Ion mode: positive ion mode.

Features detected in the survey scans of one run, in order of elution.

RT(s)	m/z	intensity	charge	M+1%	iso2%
1044	587.527	6.0e1	-	-	-
1044	685.641	4.2e1	-	-	-
1044	530.835	2.5e1	-	-	-
1044	186.147	2.1e1	-	-	-
1045	413.275	6.3e1	-	-	-
1045	653.670	5.1e1	-	-	-
1045	802.782	4.5e1	1	36	-
1045	462.853	2.1e1	-	-	-
1045	450.399	1.8e1	-	-	-
1045	651.647	7.6e1	-	-	-
1045	686.647	7.6e1	-	-	-
1045	615.556	6.5e1	-	-	-
1045	734.768	6.4e1	-	-	-
1045	600.537	6.1e1	-	-	-
1045	728.706	5.3e1	-	-	-
1045	519.457	4.0e1	-	-	-
1045	800.752	2.5e1	-	-	-
1046	575.528	7.0e1	-	-	-
1046	496.486	6.7e1	-	-	-
1046	469.930	5.5e1	-	-	-
1046	545.465	4.5e1	-	-	-
1046	422.343	4.4e1	-	-	-
1046	479.437	2.5e1	-	-	-
1046	516.439	2.1e1	-	-	-
1046	704.688	6.3e1	-	-	-
1046	556.569	5.9e1	-	-	-
1046	675.642	5.8e1	-	-	-
1046	744.718	4.3e1	-	-	-
1046	499.503	2.1e1	-	-	-
1046	197.976	1.8e1	-	-	-
1047	603.553	7.4e1	-	-	-
1047	569.582	6.1e1	-	-	-
1047	709.518	3.6e1	-	-	-
1047	653.543	3.0e1	-	-	-
1047	454.423	2.8e1	-	-	-
1047	186.150	2.2e1	-	-	-
1047	625.629	7.5e1	-	-	-
1047	575.516	7.3e1	-	-	-
1047	508.485	6.8e1	-	-	-
1047	643.575	5.5e1	-	-	-
1047	683.621	4.6e1	-	-	-
1047	147.933	2.3e1	-	-	-
1047	800.783	2.0e1	-	-	-
1047	762.795	1.8e1	-	-	-
1047	217.105	1.5e1	-	-	-
1048	645.602	7.6e1	-	-	-
1048	553.541	7.4e1	-	-	-
1048	657.598	6.7e1	-	-	-
1048	570.595	4.7e1	-	-	-
1048	544.477	3.9e1	-	-	-
1048	782.755	2.0e1	-	-	-
1048	718.706	6.6e1	-	-	-
1048	573.503	5.2e1	-	-	-
1048	583.491	2.8e1	-	-	-
1048	495.469	2.4e1	-	-	-
1048	476.420	1.8e1	-	-	-
1048	294.937	1.3e1	-	-	-
1049	526.532	7.7e1	-	-	-
1049	702.685	6.9e1	-	-	-
1049	555.566	5.1e1	-	-	-
1049	492.445	3.9e1	-	-	-
1049	746.740	3.0e1	-	-	-
1049	493.452	2.7e1	-	-	-
1049	741.698	1.7e1	-	-	-
1049	510.498	7.8e1	-	-	-
1049	702.671	6.6e1	-	-	-
1049	492.455	4.3e1	-	-	-
1049	478.431	3.0e1	-	-	-
1049	570.469	2.9e1	-	-	-
1049	500.522	2.6e1	-	-	-
1049	530.846	2.6e1	-	-	-
1049	491.429	2.4e1	-	-	-
1049	477.418	2.2e1	-	-	-
1050	577.549	7.8e1	-	-	-
1050	670.618	7.7e1	-	-	-
1050	549.512	6.4e1	-	-	-
1050	679.687	4.9e1	-	-	-
1050	639.652	4.6e1	-	-	-
1050	542.565	4.1e1	-	-	-
1050	747.753	2.8e1	-	-	-
1050	680.688	6.5e1	-	-	-
1050	693.677	6.3e1	-	-	-
1050	838.835	6.0e1	-	-	-
1050	673.620	5.6e1	-	-	-
1050	730.713	4.6e1	-	-	-
1050	611.519	3.4e1	-	-	-
1051	561.521	5.3e1	-	-	-
1051	523.506	4.9e1	-	-	-
1051	513.522	2.8e1	-	-	-
1051	479.442	2.6e1	-	-	-
1051	473.366	2.4e1	-	-	-
1051	572.510	6.4e1	-	-	-
1051	714.671	5.2e1	-	-	-
1051	699.644	4.8e1	-	-	-
1051	338.348	4.2e1	-	-	-
1051	504.447	3.9e1	-	-	-
1051	452.417	2.8e1	-	-	-
1051	767.721	1.7e1	-	-	-
1051	458.474	1.3e1	-	-	-
1051	107.966	1.3e1	-	-	-
1052	601.535	6.8e1	-	-	-
1052	659.614	6.8e1	-	-	-
1052	600.539	6.6e1	-	-	-
1052	677.668	6.3e1	-	-	-
1052	508.478	6.1e1	-	-	-
1052	597.615	6.0e1	-	-	-
1052	654.599	5.3e1	-	-	-
1052	720.707	5.2e1	-	-	-
1052	484.491	5.0e1	-	-	-
1052	613.538	4.7e1	-	-	-
1052	482.467	4.1e1	-	-	-
1052	585.507	4.0e1	-	-	-
1052	509.478	3.6e1	-	-	-
1052	756.716	3.1e1	-	-	-
1052	481.456	2.4e1	-	-	-
1052	498.904	7.8e1	-	-	-
1052	614.550	7.5e1	-	-	-
1052	535.493	6.9e1	-	-	-
1052	698.649	5.5e1	-	-	-
1052	710.660	4.7e1	-	-	-
1052	639.555	4.0e1	-	-	-
1052	527.513	3.4e1	-	-	-
1052	514.536	3.3e1	-	-	-
1052	517.451	3.3e1	-	-	-
1052	841.809	1.7e1	-	-	-
1053	565.540	7.4e1	-	-	-
1053	586.538	6.5e1	-	-	-
1053	629.567	5.9e1	-	-	-
1053	682.635	5.2e1	-	-	-
1053	703.683	5.0e1	-	-	-
1053	673.891	2.9e1	-	-	-
1053	796.772	2.2e1	-	-	-
1053	313.232	1.9e1	-	-	-
1053	692.698	7.1e1	-	-	-
1053	615.562	6.0e1	-	-	-
1053	684.646	5.9e1	-	-	-
1053	643.599	5.5e1	-	-	-
1053	525.522	5.4e1	-	-	-
1053	547.499	4.5e1	-	-	-
1053	500.515	4.5e1	-	-	-
1053	530.467	4.0e1	-	-	-
1053	443.327	3.8e1	-	-	-
1053	470.472	3.0e1	-	-	-
1053	877.848	2.6e1	-	-	-
1053	531.367	2.2e1	-	-	-
1053	557.574	2.0e1	-	-	-
1054	526.525	7.8e1	-	-	-
1054	421.325	5.9e1	-	-	-
1054	129.988	5.4e1	-	-	-
1054	708.493	2.1e1	-	-	-
1054	385.288	2.0e1	-	-	-
1054	689.506	1.9e1	-	-	-
1054	613.647	1.8e1	-	-	-
1054	393.299	1.5e1	-	-	-
1054	663.655	6.7e1	-	-	-
1054	496.479	5.7e1	-	-	-
1054	413.279	4.5e1	-	-	-
1054	870.758	3.6e1	-	-	-
1054	484.480	3.1e1	-	-	-
1054	760.749	2.9e1	-	-	-
1054	431.913	1.9e1	-	-	-
1055	645.601	6.7e1	-	-	-
1055	598.511	4.8e1	-	-	-
1055	639.649	4.1e1	-	-	-
1055	685.640	3.9e1	-	-	-
1055	507.466	3.4e1	-	-	-
1055	454.436	1.8e1	-	-	-
1055	414.288	1.6e1	-	-	-
1055	149.932	1.4e1	-	-	-
1055	694.701	5.7e1	-	-	-
1055	406.335	4.1e1	-	-	-
1055	686.439	3.1e1	-	-	-
1055	186.148	2.8e1	-	-	-
1055	468.451	2.8e1	-	-	-
1055	136.021	1.4e1	-	-	-
1056	637.650	6.0e1	-	-	-
1056	100.112	4.4e1	-	-	-
1056	701.655	3.9e1	-	-	-
1056	726.667	2.9e1	-	-	-
1056	357.257	1.5e1	-	-	-
1056	677.661	5.9e1	-	-	-
1056	684.619	4.8e1	-	-	-
1056	530.834	3.1e1	-	-	-
1056	482.473	2.9e1	-	-	-
1056	447.903	2.3e1	-	-	-
1056	355.286	2.3e1	-	-	-
1056	516.450	2.1e1	-	-	-
1056	784.780	1.5e1	-	-	-
1056	751.504	1.4e1	-	-	-
1057	577.539	7.2e1	-	-	-
1057	734.786	5.9e1	-	-	-
1057	671.606	4.6e1	-	-	-
1057	542.554	4.5e1	-	-	-
1057	547.485	4.3e1	-	-	-
1057	421.330	4.3e1	-	-	-
1057	539.541	4.0e1	-	-	-
1057	326.877	3.0e1	-	-	-
1057	782.732	2.1e1	-	-	-
1057	720.703	4.8e1	-	-	-
1057	657.608	4.7e1	-	-	-
1057	685.626	4.0e1	-	-	-
1057	399.300	2.5e1	-	-	-
1057	338.338	2.0e1	-	-	-
1058	611.623	5.8e1	-	-	-
1058	401.941	4.5e1	-	-	-
1058	1278.730	3.4e1	-	-	-
1058	715.673	3.2e1	-	-	-
1058	466.444	2.1e1	-	-	-
1058	771.848	3.5e1	-	-	-
1058	487.364	3.0e1	-	-	-
1058	667.574	2.9e1	-	-	-
1058	907.820	2.9e1	-	-	-
1058	651.536	2.6e1	-	-	-
1058	855.794	2.1e1	-	-	-
1058	764.531	2.1e1	-	-	-
1059	1382.745	4.9e1	-	-	-
1059	1450.721	3.3e1	-	-	-
1059	717.689	3.2e1	-	-	-
1059	527.521	3.0e1	-	-	-
1059	443.340	2.7e1	-	-	-
1059	1168.740	1.8e1	-	-	-
1059	939.756	1.6e1	-	-	-
1059	741.868	5.6e1	-	-	-
1059	605.899	5.4e1	-	-	-
1059	877.860	5.3e1	-	-	-
1059	655.580	4.8e1	-	-	-
1059	533.481	4.1e1	-	-	-
1059	870.790	3.9e1	-	-	-
1059	1013.821	3.6e1	-	-	-
1059	1346.707	3.5e1	-	-	-
1059	1210.699	3.5e1	-	-	-
1059	758.734	3.5e1	-	-	-
1059	527.539	2.7e1	-	-	-
1059	1586.688	2.6e1	-	-	-
1059	1518.706	2.6e1	-	-	-
1059	1149.783	2.5e1	-	-	-
1059	787.815	2.2e1	-	-	-
1060	732.711	5.0e1	-	-	-
1060	294.934	2.8e1	-	-	-
1060	672.847	2.0e1	-	-	-
1060	524.522	6.4e1	-	-	-
1060	1142.731	3.8e1	-	-	-
1060	544.472	3.5e1	-	-	-
1060	431.916	3.2e1	-	-	-
1060	570.484	2.6e1	-	-	-
1061	716.690	6.1e1	-	-	-
1061	469.920	5.8e1	-	-	-
1061	587.521	5.0e1	-	-	-
1061	1314.742	4.6e1	-	-	-
1061	722.706	4.3e1	-	-	-
1061	1074.747	3.3e1	-	-	-
1061	534.502	7.1e1	-	-	-
1061	802.779	7.0e1	-	-	-
1061	1246.763	6.0e1	-	-	-
1061	643.586	5.9e1	-	-	-
1061	508.478	5.5e1	-	-	-
1061	537.905	4.8e1	-	-	-
1061	585.509	4.5e1	-	-	-
1061	877.845	3.9e1	-	-	-
1061	582.859	2.9e1	-	-	-
1061	519.468	2.8e1	-	-	-
1062	678.675	7.4e1	-	-	-
1062	728.693	4.7e1	-	-	-
1062	599.526	4.4e1	-	-	-
1062	712.662	4.2e1	-	-	-
1062	626.647	4.1e1	-	-	-
1062	541.549	3.9e1	-	-	-
1062	545.468	3.3e1	-	-	-
1062	1081.794	2.9e1	-	-	-
1062	1232.773	1.8e1	-	-	-
1062	560.516	7.6e1	-	-	-
1062	577.541	7.3e1	-	-	-
1062	573.510	5.8e1	-	-	-
1062	615.553	5.5e1	-	-	-
1062	537.507	5.1e1	-	-	-
1062	689.647	4.8e1	-	-	-
1062	809.853	4.6e1	-	-	-
1062	490.432	2.2e1	-	-	-
1062	567.879	2.0e1	-	-	-
1063	597.599	6.7e1	-	-	-
1063	673.626	6.2e1	-	-	-
1063	539.531	5.5e1	-	-	-
1063	532.479	4.8e1	-	-	-
1063	558.494	4.8e1	-	-	-
1063	547.485	4.5e1	-	-	-
1063	685.445	4.5e1	-	-	-
1063	669.592	4.1e1	-	-	-
1063	443.332	2.5e1	-	-	-
1063	326.875	2.2e1	-	-	-
1063	1262.751	1.4e1	-	-	-
1063	659.610	6.8e1	-	-	-
1063	637.638	6.6e1	-	-	-
1063	553.555	6.2e1	-	-	-
1063	704.706	5.8e1	1	56	-
1063	506.466	4.9e1	-	-	-
1063	754.708	2.7e1	-	-	-
1063	536.875	2.0e1	-	-	-
1063	788.801	1.8e1	-	-	-
1064	534.496	6.4e1	-	-	-
1064	469.924	6.1e1	-	-	-
1064	575.517	5.9e1	-	-	-
1064	684.633	5.4e1	-	-	-
1064	555.561	5.1e1	-	-	-
1064	1110.772	5.0e1	-	-	-
1064	547.495	4.4e1	-	-	-
1064	748.727	3.6e1	-	-	-
1064	513.515	3.2e1	-	-	-
1064	504.448	2.5e1	-	-	-
1064	753.700	1.7e1	-	-	-
1064	522.498	7.2e1	1	55	-
1064	520.488	5.6e1	-	-	-
1064	683.620	4.5e1	-	-	-
1064	494.466	3.8e1	-	-	-
1064	571.479	3.4e1	-	-	-
1064	495.456	3.3e1	-	-	-
1064	242.924	3.1e1	-	-	-
1064	497.480	2.5e1	-	-	-
1065	603.561	7.7e1	-	-	-
1065	565.535	7.7e1	-	-	-
1065	642.586	7.2e1	-	-	-
1065	641.579	6.1e1	-	-	-
1065	520.480	5.8e1	-	-	-
1065	537.915	4.6e1	-	-	-
1065	535.495	4.5e1	-	-	-
1065	732.726	4.3e1	-	-	-
1065	480.448	3.2e1	-	-	-
1065	468.447	2.7e1	-	-	-
1065	500.509	2.6e1	-	-	-
1065	551.528	7.2e1	-	-	-
1065	611.607	6.4e1	-	-	-
1065	575.528	6.3e1	-	-	-
1065	542.559	4.2e1	-	-	-
1065	559.475	4.2e1	-	-	-
1065	509.484	3.4e1	-	-	-
1065	571.583	1.9e1	-	-	-
1066	589.540	6.9e1	-	-	-
1066	643.584	5.7e1	-	-	-
1066	702.673	5.4e1	-	-	-
1066	627.547	5.1e1	-	-	-
1066	681.655	4.9e1	-	-	-
1066	525.508	4.7e1	-	-	-
1066	519.459	4.1e1	-	-	-
1066	492.447	3.3e1	-	-	-
1066	505.450	3.3e1	-	-	-
1066	756.729	2.7e1	-	-	-
1066	431.897	1.3e1	-	-	-
1067	615.553	6.4e1	-	-	-
1067	537.512	6.1e1	-	-	-
1067	587.519	5.8e1	-	-	-
1067	1142.716	2.6e1	-	-	-
1067	629.569	6.2e1	-	-	-
1067	716.684	4.9e1	-	-	-
1067	640.565	4.7e1	-	-	-
1067	714.678	4.5e1	-	-	-
1067	484.483	3.8e1	-	-	-
1068	406.330	4.0e1	-	-	-
1068	699.643	3.3e1	-	-	-
1068	452.410	2.2e1	-	-	-
1068	103.956	6.2e1	-	-	-
1069	462.820	7.5e1	-	-	-
1069	103.507	7.3e1	-	-	-
1069	416.791	6.9e1	-	-	-
1069	104.505	6.5e1	-	-	-
1069	137.968	5.7e1	-	-	-
1069	178.990	4.0e1	-	-	-
1069	365.794	3.6e1	-	-	-
1070	304.888	7.5e1	-	-	-
1070	422.790	5.1e1	-	-	-
1070	404.795	3.7e1	-	-	-
1070	169.977	7.6e1	-	-	-
1070	112.960	6.7e1	-	-	-
1070	165.984	6.6e1	-	-	-
1070	358.810	6.2e1	-	-	-
1070	183.968	6.0e1	-	-	-
1070	245.874	4.8e1	-	-	-
1070	201.979	3.9e1	-	-	-
1071	122.966	1.5e1	-	-	-
1072	328.892	4.7e1	-	-	-
1072	110.519	4.3e1	-	-	-
1072	370.828	3.0e1	-	-	-
1072	419.787	1.4e1	-	-	-
1072	246.867	4.1e1	-	-	-
1072	166.985	1.9e1	-	-	-
1072	525.703	1.8e1	-	-	-
1073	454.756	2.4e1	-	-	-
1073	109.020	2.2e1	-	-	-
1073	204.965	1.4e1	-	-	-
1073	294.859	5.8e1	-	-	-
1073	174.954	5.8e1	-	-	-
1073	124.953	2.5e1	-	-	-
1073	217.863	2.0e1	-	-	-
1074	293.857	6.9e1	-	-	-
1074	296.868	3.7e1	-	-	-
1074	425.775	3.2e1	-	-	-
1074	214.899	1.7e1	-	-	-
1074	361.792	1.6e1	-	-	-
1074	498.709	1.4e1	-	-	-
1074	360.803	1.3e1	-	-	-
1074	112.957	6.5e1	-	-	-
1074	156.967	6.5e1	-	-	-
